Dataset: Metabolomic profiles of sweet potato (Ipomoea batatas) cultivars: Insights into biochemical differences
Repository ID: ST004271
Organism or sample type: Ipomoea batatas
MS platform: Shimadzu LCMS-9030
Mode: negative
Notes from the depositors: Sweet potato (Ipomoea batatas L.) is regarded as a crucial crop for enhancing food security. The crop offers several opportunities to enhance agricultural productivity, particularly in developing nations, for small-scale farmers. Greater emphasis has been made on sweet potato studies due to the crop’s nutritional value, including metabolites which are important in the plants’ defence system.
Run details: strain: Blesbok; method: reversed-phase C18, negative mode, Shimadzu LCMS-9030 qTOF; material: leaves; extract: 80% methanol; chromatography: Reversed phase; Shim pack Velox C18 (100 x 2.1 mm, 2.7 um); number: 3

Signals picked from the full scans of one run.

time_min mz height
6.73 597.2890 9.8e2
6.73 579.4430 3.6e3
6.73 579.8715 2.6e3
6.73 580.0309 2.7e3
6.73 577.6072 2.6e3
6.73 594.3958 2.1e3
6.74 579.4751 2.3e3
6.74 580.0977 2.3e3
6.74 593.1513 1.6e3
6.74 594.0334 1.5e3
6.74 579.7718 1.4e3
6.74 576.2558 1.2e3
6.74 579.5770 2.2e3
6.74 580.9264 1.6e3
6.74 575.2086 1.3e3
6.74 580.8666 1.1e3
6.74 654.3794 1.1e3
6.74 579.1850 2.7e3
6.74 593.4436 2.3e3
6.74 594.4278 2.2e3
6.74 575.3884 1.2e3
6.75 629.2281 2.4e3
6.75 580.4751 1.8e3
6.75 574.7873 1.3e3
6.75 582.2810 1.3e3
6.75 786.3315 1.3e3
6.75 581.0610 1.3e3
6.75 593.4971 1.2e3
6.75 576.8649 1.2e3
6.76 579.9047 3.2e3
6.76 594.9917 1.5e3
6.76 594.8510 1.1e3
6.76 574.6600 1.0e3
6.76 580.1991 1.4e3
6.76 771.3141 1.2e3
6.76 574.2605 1.1e3
6.76 578.7330 3.3e3
6.76 594.1396 1.2e3
6.76 576.9061 1.1e3
6.76 595.0167 1.0e3
6.77 578.3653 3.5e3
6.77 679.1965 3.1e3
6.77 594.8919 1.4e3
6.77 593.5288 1.1e3
6.77 580.9551 1.0e3
6.77 595.4358 1.0e3
6.77 579.5089 2.6e3
6.77 581.0311 1.6e3
6.77 580.8938 1.6e3
6.77 580.5477 1.5e3
6.77 594.7256 1.1e3
6.77 581.5882 9.0e2
6.77 594.8151 8.9e2
6.77 579.9730 2.8e3
6.77 578.6468 2.7e3
6.77 581.0029 1.4e3
6.77 579.7400 1.4e3
6.77 576.6651 8.9e2
6.78 579.4430 3.6e3
6.78 574.7332 1.1e3
6.78 579.5958 1.1e3
6.78 574.4505 1.1e3
6.78 680.1988 1.0e3
6.78 578.7615 3.4e3
6.78 578.6201 3.4e3
6.78 694.2025 3.1e3
6.78 580.0036 2.2e3
6.78 579.8021 1.9e3
6.78 575.1028 1.4e3
6.78 593.7954 1.2e3
6.78 594.4746 1.1e3
6.78 593.8554 9.8e2
6.79 580.5828 1.2e3
6.79 581.5122 9.0e2
6.79 593.5012 9.5e2
6.79 578.5894 3.3e3
6.79 580.9752 2.1e3
6.79 580.3980 1.8e3
6.79 576.3297 1.5e3
6.79 695.2015 1.3e3
6.79 574.4295 1.1e3
6.80 596.2835 2.2e3
6.80 580.1360 2.1e3
6.80 593.5188 1.2e3
6.80 576.1353 9.8e2
6.80 578.6727 2.2e3
6.80 580.3642 1.6e3
6.80 574.6295 8.9e2
6.81 579.9101 3.3e3
6.81 580.4342 2.5e3
6.81 579.8431 2.4e3
6.81 579.2137 2.2e3
6.81 594.8996 1.4e3
6.81 574.5519 1.0e3
6.81 576.2660 1.0e3
6.81 593.8737 9.8e2
6.81 580.8113 9.0e2
6.81 579.6552 1.2e3
6.81 581.0931 1.1e3
6.81 576.8221 9.5e2
6.81 579.9414 2.4e3
6.81 580.0624 1.9e3
6.81 580.1677 1.4e3
6.81 200.8588 9.6e2
6.82 580.9651 2.2e3
6.82 593.3923 1.9e3
6.82 594.1126 1.7e3
6.82 574.6957 1.1e3
6.82 574.5180 1.0e3
6.82 593.2068 1.5e3
6.82 681.1933 1.2e3
6.82 566.2728 9.9e2
6.83 552.3036 2.6e3
6.83 594.4262 1.7e3
6.83 615.2491 1.4e3
6.83 593.9744 1.3e3
6.83 574.6186 1.1e3
6.83 647.2628 3.4e3
6.83 515.3237 2.8e3
6.83 718.1938 1.6e3
6.83 594.9644 1.3e3
6.84 577.7081 2.2e3
6.84 594.4386 1.6e3
6.84 593.4440 2.0e3
6.84 582.0747 1.0e3
6.84 749.3976 9.8e2
6.85 553.2985 3.1e3
6.85 713.2445 2.9e3
6.85 662.2638 1.7e3
6.85 593.5513 1.5e3
6.85 604.2355 1.4e3
6.85 136.8915 1.3e3
6.85 593.1924 1.2e3
6.85 719.1952 9.7e2
6.85 579.9158 2.0e3
6.85 613.3009 1.3e3
6.85 597.2960 9.7e2
6.85 577.8976 3.1e3
6.85 565.2701 2.5e3
6.85 572.2998 9.3e2
6.86 576.3324 1.5e3
6.86 577.0109 1.4e3
6.86 637.2272 1.2e3
6.86 717.1882 2.1e3
6.86 731.2040 2.0e3
6.86 689.3538 1.7e3
6.87 299.2591 1.3e3
6.87 771.3119 1.6e3
6.87 577.8488 1.5e3
6.87 697.2286 1.4e3
6.88 577.8398 2.3e3
6.88 653.3765 2.8e3
6.88 577.5488 3.1e3
6.88 561.4642 2.5e3
6.88 544.2668 1.3e3
6.89 309.1743 3.1e3
6.89 576.2037 2.8e3
6.89 785.3288 2.8e3
6.89 691.3527 9.0e2
6.90 579.8423 1.7e3
6.90 577.6088 1.6e3
6.90 786.3318 1.4e3
6.90 577.8302 2.9e3
6.90 578.0963 1.8e3
6.90 579.5980 9.1e2
6.91 579.9136 1.4e3
6.91 574.1889 2.3e3
6.91 503.2427 2.1e3
6.91 573.2923 1.1e3
6.92 561.4723 1.7e3
6.92 575.1912 1.5e3
6.92 578.2340 1.4e3
6.92 569.2742 1.3e3
6.92 579.8778 1.1e3
6.92 679.3924 1.4e3
6.92 554.2739 3.6e3
6.92 577.5298 1.7e3
6.93 506.3086 2.6e3
6.93 564.4553 1.5e3
6.93 564.4881 1.1e3
6.93 578.3760 1.9e3
6.93 561.4793 1.9e3
6.93 564.4762 1.6e3
6.93 576.9969 1.3e3
6.93 605.2306 1.1e3
6.93 561.4459 1.0e3
6.94 811.3463 1.2e3
6.94 715.3695 1.0e3
6.94 578.0569 2.1e3
6.95 555.2720 1.5e3
6.95 648.2709 1.3e3
6.96 279.2334 1.1e3
6.96 577.6162 1.2e3
6.96 577.5224 2.1e3
6.96 279.1638 1.7e3
6.96 594.3981 1.6e3
6.96 561.4613 1.5e3
6.96 579.8322 1.1e3
6.97 577.0617 2.5e3
6.97 577.8343 2.2e3
